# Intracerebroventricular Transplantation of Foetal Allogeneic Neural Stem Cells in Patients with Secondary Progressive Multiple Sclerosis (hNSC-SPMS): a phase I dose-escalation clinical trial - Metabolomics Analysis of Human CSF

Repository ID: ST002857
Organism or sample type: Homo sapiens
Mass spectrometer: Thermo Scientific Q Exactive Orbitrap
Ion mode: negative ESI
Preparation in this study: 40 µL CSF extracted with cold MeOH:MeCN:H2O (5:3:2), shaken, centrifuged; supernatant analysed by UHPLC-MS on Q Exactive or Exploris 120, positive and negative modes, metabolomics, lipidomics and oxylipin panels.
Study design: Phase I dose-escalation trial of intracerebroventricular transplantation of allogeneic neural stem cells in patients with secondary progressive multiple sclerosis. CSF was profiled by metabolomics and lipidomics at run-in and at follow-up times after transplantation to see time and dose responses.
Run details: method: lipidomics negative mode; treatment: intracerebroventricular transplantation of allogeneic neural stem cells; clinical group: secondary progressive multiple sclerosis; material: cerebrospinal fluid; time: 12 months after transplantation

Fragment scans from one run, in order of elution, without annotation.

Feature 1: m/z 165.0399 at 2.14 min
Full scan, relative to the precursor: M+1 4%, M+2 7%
[(74.9893 : 72) | (91.0206 : 43) | (92.9999 : 55) | (149.0084 : 999) | (165.0399 : 156)]

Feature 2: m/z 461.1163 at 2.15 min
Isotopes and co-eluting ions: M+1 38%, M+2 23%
[(89.0414 : 881) | (264.9828 : 54) | (281.0155 : 245) | (282.9947 : 46) | (339.0030 : 184) | (355.0329 : 52) | (371.0663 : 999) | (445.0885 : 63)]

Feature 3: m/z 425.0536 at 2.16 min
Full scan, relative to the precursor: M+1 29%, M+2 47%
[(62.6888 : 611) | (82.5451 : 790) | (82.6091 : 764) | (118.6193 : 701) | (200.5345 : 811) | (212.5084 : 817) | (271.1258 : 999) | (345.6631 : 754)]

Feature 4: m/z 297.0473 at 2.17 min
[(104.8688 : 38) | (149.0085 : 683) | (264.9848 : 463) | (281.0153 : 194) | (282.9954 : 52) | (297.0471 : 999)]

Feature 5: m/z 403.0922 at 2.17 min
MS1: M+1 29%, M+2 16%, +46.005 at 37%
[(89.0414 : 148) | (264.9848 : 406) | (281.0148 : 146) | (282.9953 : 90) | (297.0111 : 85) | (299.0271 : 96) | (301.0060 : 54) | (313.0423 : 999) | (387.0607 : 73)]

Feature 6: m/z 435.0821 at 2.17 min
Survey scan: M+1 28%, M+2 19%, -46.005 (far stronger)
[(59.0124 : 242) | (208.9773 : 93) | (282.9959 : 365) | (299.0265 : 999) | (389.0753 : 123) | (426.0878 : 83)]

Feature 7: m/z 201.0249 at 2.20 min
[(59.0124 : 999) | (157.0348 : 42) | (159.0140 : 67) | (201.0249 : 115)]

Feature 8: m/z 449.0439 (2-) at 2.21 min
[(96.4961 : 44) | (96.9335 : 53) | (97.3228 : 45) | (110.0085 : 47) | (118.8887 : 46) | (119.6181 : 48) | (188.6828 : 52) | (199.5041 : 48) | (208.9759 : 191) | (223.0273 : 82) | (225.0071 : 95) | (227.0058 : 80) | (268.9427 : 261) | (282.9956 : 519) | (299.0265 : 999) | (299.0587 : 73) | (318.7917 : 59) | (342.9597 : 303) | (358.9947 : 211) | (360.9736 : 63) | (373.0464 : 55) | (377.0042 : 83) | (389.0768 : 107) | (405.6052 : 51) | (449.0438 : 258) | (466.5743 : 49)]

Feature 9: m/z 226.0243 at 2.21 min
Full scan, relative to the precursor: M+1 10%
[(74.9892 : 9) | (75.9889 : 13) | (76.9861 : 16) | (92.9997 : 27) | (94.9968 : 23) | (119.9173 : 8) | (149.0085 : 12) | (150.0084 : 26) | (209.9750 : 32) | (209.9941 : 18) | (226.0259 : 999)]

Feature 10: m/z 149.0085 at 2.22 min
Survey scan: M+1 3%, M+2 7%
[(59.9658 : 6) | (74.9893 : 80) | (93.0000 : 55) | (149.0085 : 999)]

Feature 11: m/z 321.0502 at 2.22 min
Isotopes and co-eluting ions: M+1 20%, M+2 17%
[(223.0283 : 513) | (223.0490 : 113) | (279.0400 : 999) | (321.0508 : 657)]

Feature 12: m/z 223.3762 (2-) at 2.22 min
[(74.9893 : 999) | (92.9998 : 477) | (149.0085 : 547) | (206.9965 : 353) | (241.0392 : 215)]

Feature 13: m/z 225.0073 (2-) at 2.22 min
[(74.9893 : 999) | (76.9861 : 300) | (92.9999 : 584) | (94.9967 : 195) | (149.0086 : 622) | (151.0038 : 354) | (165.0397 : 292) | (208.9747 : 350) | (208.9940 : 503) | (243.0358 : 317)]

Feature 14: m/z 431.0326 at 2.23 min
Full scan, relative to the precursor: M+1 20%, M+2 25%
[(59.0123 : 999) | (64.0459 : 169) | (89.0416 : 488) | (117.8403 : 230) | (149.0085 : 327) | (282.9956 : 928) | (372.1434 : 243) | (398.9690 : 652) | (401.3296 : 222)]

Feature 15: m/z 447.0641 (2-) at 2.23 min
[(65.2163 : 42) | (68.3443 : 42) | (68.8667 : 42) | (83.5579 : 50) | (83.6029 : 51) | (90.2448 : 57) | (91.0208 : 51) | (92.1530 : 69) | (145.8668 : 57) | (168.7811 : 49) | (208.9763 : 131) | (223.0283 : 326) | (225.0071 : 999) | (259.8317 : 55) | (350.9104 : 56) | (357.0157 : 122)]

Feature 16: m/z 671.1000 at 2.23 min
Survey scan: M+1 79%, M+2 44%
[(50.9270 : 65) | (83.1112 : 80) | (252.8070 : 91) | (463.8421 : 89) | (490.9983 : 999) | (542.0202 : 77)]

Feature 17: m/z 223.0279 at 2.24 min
[(74.9893 : 54) | (92.9999 : 21) | (149.0083 : 39) | (173.8287 : 5) | (206.9964 : 31) | (223.0279 : 999)]

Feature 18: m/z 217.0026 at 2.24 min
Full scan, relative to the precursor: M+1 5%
[(59.0124 : 999) | (174.9916 : 362) | (217.0020 : 168)]

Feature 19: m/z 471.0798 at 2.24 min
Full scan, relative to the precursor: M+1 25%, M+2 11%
[(78.0449 : 156) | (208.9764 : 230) | (299.0263 : 999) | (358.7886 : 148) | (376.6571 : 159)]

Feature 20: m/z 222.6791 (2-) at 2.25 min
[(74.9893 : 999) | (92.9999 : 531) | (149.0085 : 699) | (206.9977 : 389) | (241.0383 : 366)]

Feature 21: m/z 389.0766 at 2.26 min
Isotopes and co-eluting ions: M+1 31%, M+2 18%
[(208.9757 : 352) | (266.9640 : 110) | (282.9951 : 606) | (299.0265 : 999) | (301.0055 : 81) | (373.0435 : 52)]

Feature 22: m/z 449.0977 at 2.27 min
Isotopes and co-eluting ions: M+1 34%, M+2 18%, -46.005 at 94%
[(208.9761 : 169) | (223.0279 : 56) | (225.0072 : 125) | (226.0084 : 51) | (227.0054 : 104) | (247.1924 : 44) | (266.0199 : 46) | (268.9445 : 174) | (282.9954 : 495) | (299.0266 : 999) | (301.0057 : 70) | (340.9834 : 54) | (342.9621 : 228) | (358.9934 : 168) | (377.0052 : 127) | (389.0782 : 90) | (431.7985 : 47)]

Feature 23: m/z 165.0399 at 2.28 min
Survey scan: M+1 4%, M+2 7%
[(74.9893 : 75) | (91.0207 : 43) | (92.9999 : 44) | (149.0084 : 999) | (165.0399 : 158)]

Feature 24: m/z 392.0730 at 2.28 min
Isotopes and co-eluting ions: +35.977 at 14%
[(89.0418 : 40) | (208.9764 : 54) | (209.9765 : 155) | (210.9733 : 177) | (211.9738 : 128) | (269.9647 : 100) | (282.9952 : 50) | (283.9954 : 219) | (284.9930 : 323) | (285.9938 : 576) | (300.0272 : 288) | (301.0239 : 437) | (302.0248 : 999) | (304.0031 : 51) | (336.6772 : 44) | (337.0157 : 42) | (376.0430 : 80)]

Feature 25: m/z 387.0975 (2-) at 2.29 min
[(55.8959 : 89) | (55.9567 : 91) | (81.1966 : 106) | (89.0415 : 249) | (93.0005 : 121) | (114.7932 : 115) | (133.8853 : 114) | (149.0086 : 453) | (165.0399 : 357) | (264.9834 : 120) | (297.0462 : 999) | (299.0257 : 116) | (371.0630 : 120) | (403.7559 : 146)]

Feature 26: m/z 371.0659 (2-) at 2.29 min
[(52.8611 : 49) | (54.9657 : 48) | (75.3527 : 50) | (78.4417 : 58) | (89.0414 : 467) | (97.6721 : 54) | (124.9406 : 60) | (130.1634 : 58) | (149.0084 : 309) | (195.0815 : 58) | (223.0279 : 999) | (239.9498 : 57) | (266.5928 : 67)]

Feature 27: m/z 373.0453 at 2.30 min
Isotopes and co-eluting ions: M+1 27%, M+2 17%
[(74.9891 : 118) | (89.0413 : 161) | (91.0206 : 917) | (93.0000 : 143) | (149.0086 : 59) | (208.9756 : 55) | (223.0279 : 63) | (225.0067 : 205) | (266.9637 : 115) | (282.9951 : 999) | (357.0141 : 585) | (358.9938 : 206) | (373.0449 : 431)]

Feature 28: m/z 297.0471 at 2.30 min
[(59.8938 : 23) | (89.0418 : 30) | (92.9999 : 34) | (149.0086 : 571) | (223.0277 : 35) | (264.9847 : 431) | (281.0172 : 197) | (282.9967 : 57) | (293.0535 : 30) | (297.0473 : 999)]

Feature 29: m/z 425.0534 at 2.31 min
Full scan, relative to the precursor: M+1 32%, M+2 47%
[(63.1612 : 797) | (69.4838 : 736) | (72.3402 : 704) | (73.2222 : 913) | (74.7019 : 804) | (83.0820 : 809) | (101.4597 : 889) | (117.9394 : 871) | (147.3362 : 963) | (281.1508 : 999)]

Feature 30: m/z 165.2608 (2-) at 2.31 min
[(74.9893 : 77) | (91.0206 : 47) | (92.9999 : 46) | (149.0085 : 999) | (150.0082 : 94)]

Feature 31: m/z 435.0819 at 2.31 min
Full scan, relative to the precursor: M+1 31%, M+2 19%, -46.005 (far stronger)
[(59.0123 : 103) | (208.9756 : 153) | (266.9643 : 41) | (282.9952 : 347) | (299.0264 : 999) | (301.0050 : 62) | (317.0375 : 41) | (373.0430 : 70) | (389.0767 : 88)]

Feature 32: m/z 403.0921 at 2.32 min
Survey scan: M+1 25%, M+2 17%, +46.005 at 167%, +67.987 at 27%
[(79.9061 : 41) | (89.0415 : 128) | (125.1536 : 49) | (264.9847 : 340) | (281.0146 : 115) | (282.9951 : 101) | (297.0114 : 102) | (299.0267 : 131) | (313.0422 : 999) | (317.1015 : 57) | (387.0604 : 110)]

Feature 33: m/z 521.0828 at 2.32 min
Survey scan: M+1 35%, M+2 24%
[(63.0012 : 154) | (89.0412 : 747) | (182.7948 : 163) | (282.9928 : 194) | (299.0257 : 167) | (340.9837 : 999) | (342.0772 : 148) | (371.0640 : 179) | (379.9092 : 174) | (415.0033 : 304) | (415.9533 : 198) | (431.0322 : 321) | (521.0817 : 341)]

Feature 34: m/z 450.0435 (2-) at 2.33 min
[(51.4585 : 39) | (59.4157 : 41) | (73.6142 : 46) | (89.0413 : 65) | (90.4606 : 44) | (103.5995 : 62) | (179.1214 : 49) | (208.9762 : 115) | (209.9760 : 124) | (268.9433 : 479) | (269.9426 : 522) | (282.9961 : 238) | (283.9962 : 381) | (299.0262 : 278) | (300.0269 : 951) | (328.6501 : 58) | (341.9837 : 125) | (342.9612 : 227) | (343.9617 : 770) | (358.9941 : 163) | (359.9938 : 602) | (361.9765 : 63) | (374.0456 : 96) | (378.0037 : 207) | (390.0806 : 114) | (434.0133 : 96) | (450.0441 : 999) | (462.0789 : 58)]

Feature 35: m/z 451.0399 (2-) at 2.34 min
[(51.1297 : 60) | (51.7319 : 68) | (57.1899 : 57) | (61.3565 : 69) | (70.2338 : 79) | (89.0416 : 94) | (149.0091 : 77) | (152.4323 : 75) | (201.6728 : 80) | (268.9440 : 308) | (269.9423 : 165) | (270.9401 : 628) | (284.9942 : 341) | (299.0273 : 214) | (301.0247 : 695) | (342.9643 : 110) | (343.9625 : 102) | (344.9609 : 704) | (358.9921 : 100) | (360.9920 : 666) | (379.0007 : 220) | (391.0743 : 139) | (451.0429 : 999)]

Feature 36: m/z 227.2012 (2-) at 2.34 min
[(50.3191 : 55) | (56.0019 : 61) | (64.2917 : 57) | (71.1266 : 56) | (78.5723 : 63) | (84.7231 : 70) | (85.5173 : 62) | (92.7474 : 69) | (134.7036 : 78) | (151.0051 : 112) | (151.6393 : 64) | (208.9755 : 320) | (210.9552 : 161) | (210.9736 : 141) | (218.0742 : 65) | (224.7817 : 67) | (227.2016 : 999)]

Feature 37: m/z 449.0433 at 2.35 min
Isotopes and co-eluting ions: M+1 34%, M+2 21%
[(89.0414 : 77) | (208.9757 : 146) | (266.9637 : 78) | (268.9433 : 813) | (282.9951 : 394) | (299.0265 : 999) | (340.9838 : 113) | (342.9619 : 813) | (358.9930 : 575) | (360.9713 : 46) | (373.0459 : 48) | (377.0028 : 219) | (389.0750 : 102) | (416.9796 : 57) | (433.0104 : 85) | (449.0434 : 714)]

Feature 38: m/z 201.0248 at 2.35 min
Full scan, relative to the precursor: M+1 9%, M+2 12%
[(59.0124 : 999) | (157.0348 : 45) | (159.0137 : 66) | (201.0249 : 125)]

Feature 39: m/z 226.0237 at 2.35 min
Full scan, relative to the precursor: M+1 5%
[(74.9893 : 47) | (76.9864 : 23) | (92.9999 : 43) | (94.9971 : 24) | (149.0076 : 34) | (150.0087 : 43) | (166.0391 : 29) | (209.9751 : 55) | (209.9926 : 28) | (226.0260 : 999)]

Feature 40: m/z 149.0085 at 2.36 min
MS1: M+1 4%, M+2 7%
[(74.9893 : 76) | (92.9999 : 38) | (119.1177 : 5) | (149.0085 : 999)]

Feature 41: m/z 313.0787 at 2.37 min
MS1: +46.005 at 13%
[(74.9893 : 99) | (89.0413 : 71) | (91.0207 : 999) | (93.0000 : 161) | (223.0279 : 350)]

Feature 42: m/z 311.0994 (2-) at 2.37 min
[(54.6924 : 64) | (58.1864 : 63) | (71.2594 : 67) | (86.6651 : 64) | (88.3652 : 69) | (89.0414 : 750) | (113.7760 : 65) | (149.0088 : 116) | (164.4168 : 71) | (192.4112 : 74) | (221.0491 : 153) | (223.0279 : 94) | (279.0376 : 222) | (311.0998 : 999) | (318.7948 : 72)]

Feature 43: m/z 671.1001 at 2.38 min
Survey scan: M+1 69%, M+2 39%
[(70.9286 : 63) | (80.9072 : 49) | (94.9067 : 55) | (141.1263 : 75) | (232.2706 : 57) | (238.7616 : 57) | (246.9148 : 57) | (350.2994 : 64) | (490.9993 : 999)]

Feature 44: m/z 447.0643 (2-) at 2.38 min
[(51.2346 : 44) | (57.7927 : 50) | (59.8703 : 46) | (74.4060 : 44) | (89.4756 : 44) | (105.8222 : 54) | (208.9761 : 108) | (223.0283 : 447) | (225.0075 : 999) | (243.0193 : 62) | (354.5715 : 59) | (357.0151 : 192)]

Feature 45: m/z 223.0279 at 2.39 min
[(74.9893 : 54) | (92.9998 : 24) | (149.0083 : 30) | (206.9962 : 22) | (223.0279 : 999)]

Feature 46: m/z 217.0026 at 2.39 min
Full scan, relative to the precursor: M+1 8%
[(59.0124 : 999) | (132.9807 : 43) | (174.9916 : 446) | (217.0022 : 190)]

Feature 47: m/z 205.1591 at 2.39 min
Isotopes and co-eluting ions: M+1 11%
[(58.9927 : 15) | (67.9181 : 15) | (78.9176 : 17) | (100.9252 : 23) | (205.1592 : 999)]

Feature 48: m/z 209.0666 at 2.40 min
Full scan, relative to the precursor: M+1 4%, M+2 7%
[(74.9893 : 55) | (149.0085 : 999) | (150.9879 : 40) | (167.0194 : 80)]

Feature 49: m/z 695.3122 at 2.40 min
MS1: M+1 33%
[(59.0124 : 999) | (67.9447 : 103) | (120.1245 : 152) | (210.2525 : 136) | (310.1866 : 123) | (506.7152 : 137) | (619.8851 : 124) | (695.3093 : 260)]

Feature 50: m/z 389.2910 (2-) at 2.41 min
[(208.9758 : 330) | (266.9638 : 91) | (282.9952 : 584) | (299.0266 : 999) | (301.0052 : 69) | (373.0472 : 59)]

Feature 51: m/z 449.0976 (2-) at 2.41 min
[(70.9209 : 58) | (88.0713 : 58) | (89.0416 : 94) | (110.4268 : 61) | (130.6450 : 59) | (206.7320 : 58) | (208.9764 : 157) | (225.0071 : 119) | (225.0267 : 75) | (227.0052 : 122) | (268.9433 : 870) | (282.9938 : 298) | (299.0265 : 704) | (311.5787 : 62) | (334.5184 : 56) | (340.9824 : 182) | (342.9616 : 999) | (358.9915 : 575) | (360.9728 : 114) | (377.0038 : 310) | (433.0115 : 137)]
